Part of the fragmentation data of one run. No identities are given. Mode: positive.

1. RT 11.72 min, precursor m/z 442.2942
439.5047 <100>; 214.1132 <56>; 406.2177 <54>; 439.1954 <52>; 199.0938 <50>; 439.2472 <49>; 381.2108 <47>; 184.8881 <46>; 406.7313 <44>; 133.0799 <41>; 351.2007 <41>; 260.8835 <39>; 396.4175 <39>; 439.3387 <39>; 226.9601 <38>; 229.1512 <38>; 315.1079 <38>; 226.1153 <37>; 243.1205 <37>; 296.1883 <37>; 358.9526 <37>

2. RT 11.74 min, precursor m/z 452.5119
393.2146 <100>; 362.8208 <80>; 450.3327 <75>; 293.1853 <71>; 329.1819 <69>; 250.9503 <68>; 306.1529 <68>; 383.2049 <68>; 419.2455 <68>; 349.1897 <66>; 366.4008 <66>; 384.2169 <66>; 385.1816 <66>; 413.3532 <66>; 443.0891 <66>; 445.4761 <66>; 253.1305 <65>; 303.2035 <65>; 320.8737 <65>; 447.0443 <65>; 189.0987 <63>; 239.1523 <63>; 329.1205 <63>; 406.1137 <63>; 218.9132 <62>; 315.1576 <62>; 423.9901 <62>; 413.2682 <60>; 315.9708 <58>; 380.1975 <58>; 385.2280 <58>; 385.2632 <58>; 388.2183 <58>; 448.5437 <58>; 413.1913 <57>; 226.9483 <55>

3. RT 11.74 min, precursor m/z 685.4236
683.4330 <100>; 226.9532 <15>; 265.9615 <11>; 297.2822 <8>; 682.6717 <7>; 122.1135 <6>; 439.2682 <6>; 636.0845 <6>; 613.3713 <6>; 615.5519 <6>; 325.0638 <6>; 419.2332 <6>; 649.4409 <6>; 681.5645 <6>; 325.0997 <6>; 467.8676 <6>; 183.0985 <5>; 237.0977 <5>; 297.8315 <5>; 326.0622 <5>; 477.7867 <5>; 652.4165 <5>; 268.9595 <5>; 321.1904 <5>; 497.3200 <5>; 597.8939 <5>; 653.9272 <5>; 150.1294 <5>; 214.1367 <5>; 429.0912 <5>; 619.4244 <5>; 646.4113 <5>; 245.1046 <5>; 249.1689 <5>; 430.9143 <5>; 525.2784 <5>

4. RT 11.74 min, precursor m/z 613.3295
609.6683 <100>; 610.4567 <88>; 465.5157 <82>; 611.6661 <82>; 193.1903 <75>; 143.1049 <70>; 572.5933 <69>; 502.8791 <67>; 189.0850 <66>; 610.3141 <66>; 349.3943 <64>; 355.0733 <64>; 361.2794 <64>; 209.0385 <63>; 363.9172 <63>; 388.6968 <63>; 481.2646 <63>; 281.2855 <61>; 443.1519 <61>; 569.2644 <61>; 122.0941 <60>; 521.1402 <60>; 256.2878 <58>; 457.8352 <58>; 611.4528 <58>; 226.9497 <57>; 320.8612 <57>; 337.2290 <57>; 411.0661 <57>; 577.3754 <57>; 176.9911 <55>; 301.1622 <55>; 593.9585 <55>; 610.3862 <55>; 283.2584 <54>; 388.8577 <54>

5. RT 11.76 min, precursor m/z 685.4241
683.4329 <100>; 683.5148 <12>; 226.9500 <11>; 158.9590 <11>; 417.2832 <8>; 265.9597 <8>; 511.2460 <7>; 252.1288 <7>; 256.9546 <7>; 503.3206 <7>; 648.3605 <7>; 635.4116 <7>; 504.8444 <7>; 606.4257 <7>; 414.9528 <6>; 522.5967 <6>; 651.4657 <6>; 203.0249 <6>; 345.3322 <6>; 663.0739 <6>; 678.0715 <6>; 252.8770 <6>; 592.6152 <6>; 132.0761 <6>; 682.4344 <6>; 682.4996 <6>; 347.2699 <6>; 512.0879 <6>; 213.0079 <6>; 270.3171 <6>; 380.9077 <6>; 479.9291 <6>; 681.4860 <6>; 199.0544 <5>; 243.9404 <5>; 329.1817 <5>

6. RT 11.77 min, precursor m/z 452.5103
346.3612 <100>; 242.2848 <98>; 360.8329 <93>; 448.5307 <82>; 449.2873 <80>; 450.1855 <80>; 450.2477 <80>; 143.1263 <76>; 256.2972 <76>; 353.7154 <76>; 367.1323 <76>; 415.0501 <74>; 449.4543 <74>; 283.9285 <70>; 314.3382 <70>; 216.9240 <69>; 241.1075 <69>; 413.2558 <69>; 327.0654 <67>; 353.3187 <67>; 398.9338 <65>; 393.2102 <61>

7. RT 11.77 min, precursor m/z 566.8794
362.9278 <100>; 158.9644 <91>; 226.9519 <82>; 430.9182 <42>; 294.9390 <41>; 564.6042 <31>; 265.9624 <25>; 565.3305 <25>; 284.2935 <18>; 565.3715 <18>; 159.9190 <16>; 161.0157 <15>; 563.5988 <15>; 159.9718 <15>; 511.5566 <14>; 427.8714 <14>; 541.3230 <14>; 520.5902 <14>; 563.4050 <13>; 564.6686 <13>; 431.9290 <13>; 531.3119 <13>; 228.9542 <13>; 362.9715 <13>; 536.5731 <13>; 363.9280 <12>; 254.2811 <12>; 187.0188 <11>; 208.1386 <11>; 219.0962 <11>; 430.9791 <11>; 494.5716 <11>; 521.5670 <11>; 529.2816 <11>; 134.9970 <11>; 227.0021 <11>

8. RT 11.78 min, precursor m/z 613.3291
611.3449 <100>; 610.4095 <86>; 155.1106 <61>; 107.0116 <56>; 337.2374 <50>; 249.1216 <41>; 530.3765 <41>; 233.1363 <40>; 430.9192 <40>; 507.5984 <40>; 559.0342 <40>; 171.0652 <39>; 365.8940 <39>; 371.1704 <38>; 556.8247 <38>; 226.9420 <37>; 379.9084 <37>; 610.1907 <36>; 611.4062 <36>; 301.3243 <35>; 479.0488 <35>; 404.9871 <34>; 447.2039 <34>; 540.2492 <34>; 610.6378 <34>; 207.0976 <33>; 243.1236 <33>; 536.6054 <33>; 611.4745 <33>; 433.1283 <32>; 611.1774 <31>; 609.3796 <29>

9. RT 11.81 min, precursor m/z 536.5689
284.2971 <100>; 265.9643 <57>; 284.3301 <31>; 129.9855 <31>; 158.9627 <26>; 507.2895 <22>; 420.2772 <22>; 401.9451 <22>; 333.9542 <21>; 282.2829 <21>; 453.1755 <20>; 362.9345 <20>; 102.0912 <19>; 137.1050 <19>; 226.9483 <19>; 499.7909 <19>; 494.5543 <18>; 370.3851 <18>; 516.2222 <18>; 534.5631 <18>; 141.1616 <17>; 285.3097 <17>; 534.8139 <17>; 200.9574 <17>; 108.0850 <16>; 517.5344 <16>; 534.3077 <16>; 352.3507 <16>; 479.3367 <16>; 283.2685 <15>; 533.5533 <15>; 534.6528 <15>; 199.0574 <15>; 458.9474 <15>; 469.2462 <15>; 227.9538 <15>

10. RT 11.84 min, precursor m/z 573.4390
293.2054 <100>; 570.3173 <70>; 336.9330 <24>; 571.3046 <22>; 571.4598 <19>; 226.9523 <18>; 570.4751 <18>; 306.2748 <17>; 504.9969 <17>; 436.1202 <16>; 469.9276 <16>; 407.2375 <15>; 569.8486 <15>; 180.9557 <15>; 266.9599 <15>; 430.9361 <15>; 265.9633 <14>; 433.4642 <14>; 323.9202 <14>; 436.9644 <13>; 508.1325 <13>; 442.1093 <13>; 553.6221 <13>; 197.9719 <12>; 232.1317 <12>; 441.2886 <12>; 500.2893 <12>; 526.4103 <12>; 151.9738 <12>; 280.2550 <12>; 559.6042 <12>; 570.8801 <12>; 213.1098 <12>; 401.9408 <12>; 444.1538 <12>; 447.1832 <12>

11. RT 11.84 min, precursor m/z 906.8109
226.9530 <100>; 702.8640 <36>; 634.8781 <32>; 498.8969 <30>; 294.9382 <26>; 770.8477 <26>; 430.9088 <23>; 903.5665 <22>; 158.9609 <19>; 362.9264 <19>; 904.5725 <19>; 566.8819 <14>; 401.9331 <12>; 903.8723 <12>; 442.3102 <11>; 197.9918 <11>; 635.8907 <11>; 362.9838 <10>; 904.3690 <10>; 371.1592 <10>; 684.4617 <10>; 324.2283 <10>; 257.1744 <9>; 901.9944 <9>; 650.4810 <9>; 698.4929 <9>; 325.0674 <9>; 368.2317 <9>; 362.7942 <9>; 516.0367 <9>; 716.7795 <9>; 904.0997 <9>; 713.0172 <9>; 861.8932 <9>; 117.0902 <8>; 227.9538 <8>

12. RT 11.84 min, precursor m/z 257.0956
257.0992 <100>; 254.9259 <9>; 197.1022 <8>; 173.1097 <7>; 191.0414 <7>; 160.0928 <7>; 184.1044 <7>; 255.1166 <7>; 228.1402 <6>; 189.0740 <6>; 255.1898 <6>

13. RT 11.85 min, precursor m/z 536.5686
536.5757 <100>; 265.9651 <28>; 226.9472 <18>; 533.5519 <17>; 284.2964 <12>; 534.5612 <10>; 102.0932 <9>; 467.3511 <9>; 289.1406 <9>; 283.3109 <8>; 336.9266 <8>; 467.1747 <8>; 271.1180 <8>; 263.9919 <8>; 332.9735 <8>; 453.7942 <8>; 497.2357 <8>; 495.3203 <7>; 255.2947 <7>; 289.0492 <7>; 402.1686 <7>; 227.9538 <7>; 367.2126 <7>; 534.2755 <7>; 342.3468 <7>; 519.5693 <7>; 257.2606 <7>; 534.8184 <7>; 172.1683 <7>; 433.2487 <7>; 500.2982 <7>; 333.1552 <7>; 364.9317 <6>; 397.4250 <6>; 405.1396 <6>; 492.5597 <6>

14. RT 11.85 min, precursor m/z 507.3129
507.3200 <100>; 504.5138 <30>; 437.2349 <20>; 505.5124 <18>; 504.8254 <15>; 505.2841 <12>; 505.3463 <12>; 441.3018 <8>; 458.2740 <8>; 301.1829 <8>; 130.1596 <7>; 166.0834 <7>; 459.2241 <7>; 158.9729 <7>; 438.2567 <7>; 505.2326 <7>; 230.1074 <7>; 270.3144 <7>; 304.9109 <7>; 136.1140 <6>; 265.9598 <6>; 243.1176 <6>; 254.2852 <6>; 505.1853 <6>; 113.0570 <6>; 196.9765 <6>; 442.2935 <6>; 467.8073 <6>; 285.3020 <6>; 306.9065 <6>; 439.2533 <6>; 439.1477 <6>; 455.9633 <6>; 462.2278 <6>; 504.2764 <6>; 191.1266 <5>

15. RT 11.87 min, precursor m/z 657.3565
226.9545 <100>; 122.0987 <88>; 362.9246 <64>; 524.8259 <62>; 655.3699 <52>; 197.9802 <49>; 605.8908 <47>; 466.7953 <46>; 498.8959 <43>; 591.3893 <43>; 108.0827 <42>; 591.8879 <42>; 647.1997 <42>; 222.9538 <41>; 521.2528 <40>; 136.1161 <39>; 123.1116 <37>; 549.4937 <37>; 252.8745 <36>; 317.9077 <36>; 184.8934 <35>; 272.0129 <35>; 384.3293 <35>; 456.8533 <35>; 457.9280 <34>; 654.5368 <34>; 352.8994 <33>; 430.9120 <33>; 494.5710 <33>; 518.2444 <32>; 592.4733 <32>; 265.9612 <31>; 294.9424 <31>; 543.0742 <31>; 587.2341 <31>; 607.3810 <31>

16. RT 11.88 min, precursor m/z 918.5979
226.9487 <100>; 430.9260 <93>; 915.5992 <73>; 523.5991 <71>; 522.5897 <55>; 916.8776 <51>; 794.5073 <50>; 265.9616 <49>; 420.2722 <49>; 309.2245 <47>; 557.0448 <44>; 242.9309 <42>; 257.0922 <42>; 599.5144 <41>; 624.9288 <41>; 781.4897 <41>; 169.1053 <40>; 325.0596 <40>; 827.8595 <40>; 885.5110 <40>; 418.2264 <39>; 566.4982 <39>; 469.9396 <38>; 514.8112 <38>; 649.4498 <38>; 650.7844 <38>; 583.8581 <37>; 914.9682 <37>; 512.9388 <36>; 759.8700 <36>; 853.6523 <36>; 916.7124 <36>; 637.3991 <35>; 702.8628 <35>; 851.5048 <35>; 530.9306 <35>

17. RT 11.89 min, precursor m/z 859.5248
226.9518 <100>; 856.5710 <67>; 856.3187 <63>; 857.0700 <44>; 856.8273 <33>; 855.6689 <27>; 856.6721 <27>; 430.9142 <24>; 265.9659 <23>; 857.6905 <21>; 782.5215 <21>; 522.5992 <19>; 857.4792 <19>; 651.8557 <18>; 856.0622 <18>; 649.4142 <18>; 857.5838 <17>; 294.9458 <16>; 855.5824 <16>; 129.9868 <16>; 577.6994 <16>; 845.0819 <16>; 854.5275 <16>; 857.1902 <16>; 361.2220 <15>; 362.9273 <15>; 394.2959 <15>; 272.1738 <15>; 371.1661 <15>; 417.2623 <15>; 812.0218 <14>; 320.8712 <14>; 352.9031 <14>; 488.1078 <14>; 570.0708 <14>; 831.9302 <14>

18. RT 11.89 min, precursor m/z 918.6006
226.9522 <100>; 257.0973 <40>; 430.9085 <38>; 362.9224 <36>; 469.9252 <35>; 523.6204 <32>; 145.0852 <31>; 522.5923 <30>; 827.9109 <30>; 745.9876 <29>; 624.7994 <27>; 770.8547 <27>; 916.7510 <27>; 641.1480 <26>; 671.0096 <26>; 840.2923 <26>; 242.9216 <25>; 253.1712 <25>; 587.7937 <25>; 621.9173 <25>; 856.8271 <25>; 129.9891 <24>; 325.0632 <24>; 366.2819 <24>; 401.9593 <24>; 158.9663 <24>; 308.9691 <24>; 498.8838 <24>; 634.8769 <24>; 823.5358 <24>; 165.0129 <23>; 401.9299 <23>; 527.3259 <23>; 309.2280 <23>; 453.1703 <23>; 916.8414 <23>

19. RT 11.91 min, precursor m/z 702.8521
430.9141 <100>; 226.9509 <54>; 362.9278 <39>; 158.9630 <25>; 566.8922 <24>; 498.9005 <14>; 294.9361 <11>; 432.9184 <9>; 265.9669 <9>; 699.4308 <8>; 635.3900 <7>; 550.3480 <6>; 73.9489 <6>; 431.9201 <6>; 634.8778 <6>; 700.7330 <6>; 567.8995 <6>; 663.4578 <5>; 669.2479 <5>; 200.1227 <5>; 500.9120 <5>; 259.1599 <5>; 268.3033 <5>; 689.6514 <5>; 693.8182 <5>; 228.9572 <5>; 300.9664 <5>; 302.1884 <5>; 689.8710 <5>; 257.8319 <5>; 681.1790 <5>; 569.3250 <5>; 635.8718 <5>; 549.8765 <5>; 700.4929 <5>; 403.9341 <4>

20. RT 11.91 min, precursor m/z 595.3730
595.3779 <100>; 525.2853 <15>; 430.9128 <8>; 226.9529 <8>; 456.8385 <8>; 294.9396 <8>; 362.9184 <7>; 492.5464 <7>; 509.2658 <6>; 592.5662 <6>; 282.3141 <6>; 542.2630 <6>; 593.3166 <6>; 156.0787 <6>; 158.9628 <6>; 538.5893 <6>; 283.3216 <5>; 240.2613 <5>; 522.5807 <5>; 243.1172 <5>; 520.5943 <5>; 558.5633 <5>; 389.8507 <5>; 526.2802 <5>; 284.3019 <5>; 510.2875 <5>; 584.3489 <5>; 584.6569 <5>; 266.2827 <4>; 311.2052 <4>; 353.3670 <4>; 411.3116 <4>; 523.2972 <4>; 496.5871 <4>; 557.3786 <4>; 120.0612 <4>

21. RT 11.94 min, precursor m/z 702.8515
430.9153 <100>; 226.9502 <95>; 498.9036 <35>; 362.9260 <30>; 566.8889 <26>; 158.9644 <25>; 431.9166 <14>; 702.8618 <13>; 294.9403 <11>; 227.9535 <9>; 401.9382 <8>; 700.5661 <8>; 699.6077 <8>; 265.9563 <7>; 368.0861 <6>; 699.3928 <6>; 684.1901 <6>; 639.3987 <6>; 699.4551 <6>; 500.9121 <5>; 143.0857 <5>; 550.3668 <5>; 349.3269 <5>; 538.3309 <5>; 690.0836 <5>; 698.6505 <5>; 569.2984 <5>; 616.2971 <5>; 522.6582 <5>; 326.2055 <5>; 633.3710 <5>; 699.2603 <5>; 217.1174 <5>; 273.1468 <5>; 498.5363 <5>; 631.8292 <5>

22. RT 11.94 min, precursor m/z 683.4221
683.4319 <100>; 129.9869 <14>; 613.3323 <12>; 379.9060 <11>; 226.9553 <11>; 680.4677 <9>; 384.2632 <8>; 680.3483 <8>; 304.8967 <7>; 242.9187 <7>; 378.9252 <7>; 441.1258 <7>; 158.9624 <7>; 528.3613 <7>; 320.8501 <7>; 297.0382 <7>; 510.3012 <6>; 329.2465 <6>; 312.2982 <6>; 456.8557 <6>; 618.9334 <6>; 159.9717 <6>; 362.9272 <6>; 608.4267 <6>; 469.2801 <6>; 586.0583 <6>; 151.1210 <6>; 257.0719 <6>; 332.8605 <6>; 356.3253 <6>; 438.1587 <6>; 548.8877 <6>; 324.9020 <5>; 325.0639 <5>; 377.0988 <5>; 423.1581 <5>

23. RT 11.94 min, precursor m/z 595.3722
595.3782 <100>; 525.2893 <39>; 226.9506 <14>; 282.3170 <10>; 592.6343 <9>; 593.3224 <9>; 492.5526 <9>; 268.2974 <9>; 539.6001 <8>; 430.9108 <8>; 526.3320 <7>; 296.2943 <7>; 228.1189 <7>; 161.8957 <7>; 169.0770 <7>; 362.9290 <7>; 538.5827 <7>; 526.2899 <7>; 254.3000 <6>; 498.2608 <6>; 158.9671 <6>; 226.8760 <6>; 106.9580 <6>; 254.2746 <6>; 265.9678 <6>; 534.5555 <6>; 139.0717 <6>; 310.9737 <6>; 331.1827 <6>; 515.8237 <6>; 342.2175 <6>; 506.5629 <6>; 510.5620 <6>; 243.1235 <5>; 296.3320 <5>; 552.6478 <5>

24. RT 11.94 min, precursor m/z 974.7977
226.9538 <100>; 702.8599 <28>; 430.9236 <25>; 362.9260 <23>; 838.8429 <18>; 634.8716 <17>; 294.9331 <15>; 566.8649 <13>; 441.2943 <12>; 903.5817 <12>; 809.8542 <11>; 906.8140 <11>; 937.7756 <10>; 469.9443 <9>; 557.8488 <9>; 106.9477 <9>; 431.9401 <9>; 701.4039 <9>; 835.8679 <9>; 399.3074 <8>; 494.8945 <8>; 909.8047 <8>; 513.6833 <8>; 339.1281 <8>; 301.1791 <8>; 209.0325 <8>; 283.9653 <8>; 450.0028 <8>; 971.7130 <8>; 401.9321 <8>; 771.5202 <8>; 282.9935 <7>; 289.9225 <7>; 429.2226 <7>; 567.8542 <7>; 703.8536 <7>

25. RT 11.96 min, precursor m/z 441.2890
441.2944 <100>; 438.2356 <27>; 439.5069 <21>; 439.2346 <17>; 438.4981 <12>; 279.0863 <11>; 309.1092 <10>; 374.9258 <10>; 406.2013 <10>; 228.1278 <9>; 224.1710 <9>; 304.8931 <9>; 439.1548 <9>; 158.9613 <8>; 373.1475 <8>; 439.3091 <8>; 252.8737 <7>; 260.8865 <7>; 308.1232 <7>; 215.1043 <7>; 302.1919 <7>; 275.1084 <6>

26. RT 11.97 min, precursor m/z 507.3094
226.9534 <100>; 437.2321 <74>; 469.3187 <74>; 505.5188 <70>; 504.5090 <68>; 459.2217 <53>; 504.2813 <44>; 292.2076 <42>; 267.1928 <40>; 438.2408 <39>; 127.1502 <39>; 409.1549 <35>; 265.9628 <34>; 166.1267 <33>; 184.8962 <33>; 504.3611 <33>; 442.2215 <32>; 408.3180 <29>; 505.3090 <28>; 254.1476 <28>; 370.9324 <28>; 134.9992 <27>; 442.2987 <27>; 464.5277 <27>; 335.2686 <26>; 371.1087 <26>; 421.2072 <26>; 129.9869 <25>; 169.1649 <24>; 236.9870 <24>; 504.3993 <24>; 298.3155 <24>; 391.2352 <24>; 505.1973 <24>

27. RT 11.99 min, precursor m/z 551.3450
481.2644 <100>; 549.3021 <60>; 548.5734 <58>; 226.9468 <44>; 464.5184 <40>; 548.4645 <39>; 482.3428 <35>; 549.5848 <34>; 282.3144 <32>; 254.2827 <32>; 296.3260 <30>; 340.3568 <29>; 549.3452 <28>; 171.0104 <27>; 265.9709 <27>; 549.2557 <27>; 122.0979 <26>; 298.3532 <26>; 492.5547 <26>; 541.1325 <26>; 158.9663 <26>; 199.0991 <26>; 301.2203 <26>; 465.2495 <25>; 282.2371 <25>; 520.5693 <25>; 540.3318 <25>; 299.2718 <24>; 268.3098 <24>; 417.1567 <24>; 482.2553 <24>; 549.4824 <24>; 280.3045 <23>; 283.3163 <23>; 171.0625 <22>; 493.5535 <22>

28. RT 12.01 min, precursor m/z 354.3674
352.1881 <100>; 295.7429 <97>; 266.2924 <82>; 229.0757 <80>; 322.0311 <77>; 88.0730 <75>; 194.1900 <72>; 117.0189 <71>; 314.2109 <71>; 112.0709 <69>; 151.1356 <69>; 185.8881 <68>; 158.9664 <66>; 226.9599 <66>; 181.0223 <62>; 139.1468 <58>; 218.9247 <57>; 287.0929 <55>; 352.3614 <55>

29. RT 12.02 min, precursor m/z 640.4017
640.4108 <100>; 637.9774 <25>; 638.3918 <25>; 313.1816 <25>; 158.9655 <22>; 637.0025 <20>; 189.0081 <20>; 438.1003 <19>; 243.1265 <19>; 281.2517 <19>; 283.3149 <19>; 489.7364 <19>; 607.5285 <18>; 636.6860 <18>; 108.0786 <18>; 449.1671 <18>; 637.3937 <18>; 265.2574 <17>; 343.2049 <17>; 298.2399 <17>; 637.2764 <17>; 215.0927 <17>; 465.3131 <17>; 194.1179 <16>; 287.1570 <16>; 313.0760 <16>; 472.9216 <16>; 569.3174 <16>; 282.3242 <16>; 440.8708 <16>; 155.0659 <15>; 265.9543 <15>; 302.1746 <15>; 628.1074 <15>; 634.8765 <15>; 200.9542 <15>

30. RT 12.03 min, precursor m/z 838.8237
226.9512 <100>; 566.8885 <46>; 702.8673 <41>; 430.9151 <36>; 634.8745 <29>; 771.4774 <19>; 770.8475 <18>; 362.9299 <18>; 820.0543 <15>; 498.8957 <12>; 158.9625 <11>; 401.9316 <10>; 173.0807 <9>; 703.8587 <8>; 469.9220 <7>; 265.9647 <7>; 836.5635 <7>; 584.8931 <7>; 636.8748 <7>; 735.7336 <7>; 379.1656 <6>; 679.7257 <6>; 819.5526 <6>; 568.8960 <6>; 523.5916 <6>; 555.8529 <6>; 251.1929 <6>; 668.4197 <6>; 801.2657 <6>; 455.3002 <6>; 294.9338 <5>; 603.4005 <5>; 432.9269 <5>; 598.3655 <5>; 600.6657 <5>; 835.1721 <5>

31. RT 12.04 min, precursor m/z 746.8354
744.8307 <100>; 200.9530 <64>; 226.9520 <64>; 430.9113 <47>; 161.1192 <46>; 679.4300 <43>; 160.9677 <42>; 743.4227 <42>; 568.3763 <40>; 403.9303 <39>; 460.2996 <39>; 466.5507 <39>; 158.9665 <38>; 389.2460 <38>; 417.8729 <37>; 438.2880 <37>; 620.9257 <37>; 151.0354 <36>; 304.8968 <36>; 612.8287 <36>; 578.3700 <34>; 615.5317 <34>; 311.2968 <33>; 352.8400 <33>; 472.8993 <33>; 542.9263 <33>; 732.7458 <33>; 367.2772 <33>; 448.8131 <33>; 331.2069 <32>; 375.2344 <32>; 711.9488 <32>; 742.8181 <32>; 197.0741 <31>; 266.9653 <31>; 447.9028 <31>

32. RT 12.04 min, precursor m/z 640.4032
640.4113 <100>; 171.1731 <44>; 637.3596 <20>; 569.3153 <17>; 265.9652 <17>; 316.2607 <16>; 430.9039 <16>; 570.3160 <14>; 255.9404 <13>; 226.9490 <13>; 301.1811 <12>; 362.9330 <12>; 439.8144 <11>; 167.1468 <10>; 300.9927 <10>; 216.0952 <10>; 606.4011 <10>; 637.4407 <10>; 283.2637 <10>; 183.0579 <10>; 213.0863 <9>; 324.0417 <9>; 581.7302 <9>; 399.1684 <9>; 451.2070 <9>; 129.9847 <9>; 255.2372 <9>; 272.2627 <9>; 507.1321 <9>; 564.5867 <9>; 637.8823 <9>; 135.1011 <8>; 638.3391 <8>; 638.5912 <8>; 217.0735 <8>; 574.4327 <8>

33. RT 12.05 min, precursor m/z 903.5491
226.9516 <100>; 903.5604 <41>; 702.8641 <37>; 634.8793 <25>; 430.9124 <21>; 566.8906 <19>; 294.9396 <18>; 362.9236 <18>; 770.8609 <17>; 158.9629 <14>; 523.6111 <14>; 597.7620 <13>; 498.9078 <13>; 467.5472 <12>; 265.9680 <11>; 249.1216 <10>; 901.6015 <10>; 558.3944 <10>; 835.4079 <10>; 227.9506 <10>; 834.8730 <10>; 635.8820 <10>; 143.0477 <9>; 480.8233 <9>; 838.8243 <9>; 91.9800 <9>; 312.3089 <9>; 521.3942 <9>; 894.6861 <9>; 403.9703 <9>; 828.5649 <9>; 293.2157 <8>; 370.9978 <8>; 559.5190 <8>; 750.1365 <8>; 632.7928 <8>

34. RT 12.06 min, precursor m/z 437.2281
298.1371 <100>; 270.0964 <97>; 371.1677 <93>; 273.0582 <90>; 191.0028 <88>; 252.8789 <88>; 298.3571 <88>; 135.0017 <86>; 435.2317 <79>; 108.0808 <78>; 431.4029 <78>; 435.3058 <76>; 184.8907 <74>; 302.1745 <74>; 158.9666 <72>; 268.3008 <72>; 340.9708 <72>; 320.8539 <69>; 372.8212 <66>; 434.1505 <64>; 209.1190 <62>; 376.9831 <62>; 434.0402 <62>; 324.0418 <60>; 366.0654 <60>

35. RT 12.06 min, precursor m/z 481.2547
481.2617 <100>; 254.2809 <14>; 441.2966 <9>; 478.7528 <7>; 464.5218 <7>; 243.9482 <7>; 245.0422 <7>; 258.2839 <6>; 232.1315 <6>; 187.0515 <6>; 423.2280 <6>; 226.9512 <5>; 411.7481 <5>; 479.2997 <5>; 171.0107 <5>; 411.2475 <5>; 477.6951 <5>; 479.4324 <5>; 478.3174 <5>; 201.1068 <5>; 222.1436 <5>; 438.4549 <5>; 479.3424 <5>; 479.5294 <5>; 282.3247 <5>; 478.5428 <5>; 362.9230 <5>; 166.0920 <4>; 255.2882 <4>; 265.9421 <4>; 362.4340 <4>; 343.2237 <4>; 379.1464 <4>; 415.1678 <4>; 465.5020 <4>; 401.9325 <4>

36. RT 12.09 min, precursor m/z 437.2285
301.1810 <100>; 406.1699 <71>; 149.0244 <62>; 252.8741 <57>; 320.0204 <53>; 331.1783 <52>; 419.3719 <52>; 434.2984 <52>; 372.9521 <51>; 184.8908 <50>; 434.7498 <50>; 265.9650 <49>; 435.3642 <49>; 158.9691 <48>; 419.2007 <45>; 369.2178 <44>; 397.2346 <44>; 185.8911 <43>; 315.1506 <43>; 371.1823 <43>; 435.1275 <43>; 435.2189 <42>

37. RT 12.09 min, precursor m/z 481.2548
481.2619 <100>; 441.2971 <18>; 479.2709 <8>; 254.2849 <7>; 282.3098 <6>; 442.3129 <5>; 441.1348 <5>; 184.9859 <5>; 459.2375 <5>; 240.2617 <4>; 389.7139 <4>; 479.4283 <4>; 226.9633 <4>; 245.2262 <4>; 405.3361 <4>; 411.2155 <4>; 479.5407 <4>; 158.9591 <4>; 478.2985 <4>; 184.8911 <4>; 276.9318 <4>; 321.1929 <4>; 442.7625 <4>; 258.2960 <4>; 133.0846 <4>; 183.1955 <4>; 434.3100 <4>; 443.2969 <4>; 478.2414 <4>; 258.2736 <4>; 438.4686 <4>; 479.3978 <4>; 430.9155 <3>; 478.5332 <3>

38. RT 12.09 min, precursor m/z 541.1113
226.9555 <100>; 537.6170 <94>; 539.3203 <94>; 458.9466 <67>; 538.6198 <65>; 265.9641 <52>; 538.5609 <52>; 536.6070 <51>; 538.5854 <50>; 538.1666 <43>; 401.9344 <42>; 122.0948 <40>; 539.1739 <38>; 539.3850 <38>; 537.5834 <38>; 539.2723 <37>; 539.5687 <34>; 505.1031 <33>; 321.1786 <31>; 518.8121 <30>; 336.9341 <30>; 216.9184 <29>; 283.0487 <29>; 333.9534 <29>; 284.0522 <28>; 149.0584 <28>; 419.0337 <27>; 519.2973 <27>; 163.0375 <26>; 474.1134 <26>; 507.8066 <26>; 200.9687 <25>; 328.9651 <25>; 282.3146 <24>; 509.3088 <24>

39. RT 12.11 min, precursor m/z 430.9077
226.9524 <100>; 158.9650 <21>; 429.3177 <12>; 362.9237 <8>; 429.2724 <8>; 415.2508 <7>; 294.9448 <7>; 428.7494 <7>; 391.1652 <7>; 117.0924 <5>; 261.1315 <5>; 340.3540 <5>; 317.2636 <5>; 429.3801 <5>; 182.8940 <4>; 424.3060 <4>; 429.1754 <4>; 228.9557 <4>; 428.3085 <4>; 429.2144 <4>; 265.9553 <4>; 315.1613 <4>; 185.8830 <4>; 226.8974 <4>; 90.9788 <4>; 343.2278 <4>; 428.8235 <4>; 182.9693 <4>; 428.2301 <4>

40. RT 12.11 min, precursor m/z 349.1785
347.1327 <100>; 318.1682 <48>; 168.8238 <41>; 107.9671 <35>; 216.9301 <33>; 318.6655 <32>; 123.1318 <28>; 279.1368 <28>; 347.2538 <22>

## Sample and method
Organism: Cyanobacteria
Instrument: maXis
Preparation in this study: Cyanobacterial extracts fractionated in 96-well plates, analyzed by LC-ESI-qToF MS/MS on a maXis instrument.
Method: LC-ESI-qToF MS/MS, maXis
Project: Cyanobacteria
